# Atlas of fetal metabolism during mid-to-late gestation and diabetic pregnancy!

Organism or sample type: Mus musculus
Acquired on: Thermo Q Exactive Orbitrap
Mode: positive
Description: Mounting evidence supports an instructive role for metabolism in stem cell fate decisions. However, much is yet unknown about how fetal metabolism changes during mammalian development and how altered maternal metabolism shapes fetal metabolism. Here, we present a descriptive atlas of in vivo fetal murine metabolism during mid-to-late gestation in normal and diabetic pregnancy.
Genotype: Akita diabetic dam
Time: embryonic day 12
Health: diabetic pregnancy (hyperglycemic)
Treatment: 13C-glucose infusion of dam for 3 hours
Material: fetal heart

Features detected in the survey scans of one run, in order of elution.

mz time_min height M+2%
104.1009 10.34 4.9e4 -
301.1512 10.34 4.6e4 -
204.1468 10.34 3.1e4 -
755.0922 10.34 2.0e4 -
775.2091 10.34 1.7e4 -
173.1281 10.34 9.7e3 -
159.1235 10.34 7.4e3 -
104.1033 10.40 2.1e5 -
711.1239 10.40 2.0e5 21
104.0791 10.40 1.7e5 -
104.1114 10.40 1.1e5 -
263.0863 10.40 7.5e4 -
104.1000 10.40 7.2e4 -
104.1237 10.40 3.5e4 -
203.1171 10.40 1.7e4 -
388.1083 10.40 1.6e4 -
100.0395 10.40 9.4e3 -
148.0963 10.45 2.5e4 -
249.0708 10.45 2.2e4 -
206.1514 10.45 1.5e4 -
254.0649 10.45 8.3e3 -
110.0599 10.45 7.9e3 -
283.0178 10.45 6.6e3 -
137.9827 10.51 6.6e4 -
262.8869 10.51 5.0e4 -
248.0754 10.51 4.6e4 -
257.9313 10.51 4.4e4 -
252.9762 10.51 3.5e4 -
133.0274 10.51 3.4e4 -
176.9610 10.51 2.3e4 -
248.0209 10.51 2.2e4 -
240.9048 10.51 1.2e4 -
244.0227 10.51 1.1e4 -
278.8607 10.51 1.0e4 -
235.9496 10.51 8.7e3 -
274.0310 10.51 8.5e3 -
104.1354 10.57 1.6e5 -
142.9381 10.57 1.2e5 -
354.0246 10.57 2.6e4 -
183.9646 10.57 2.1e4 -
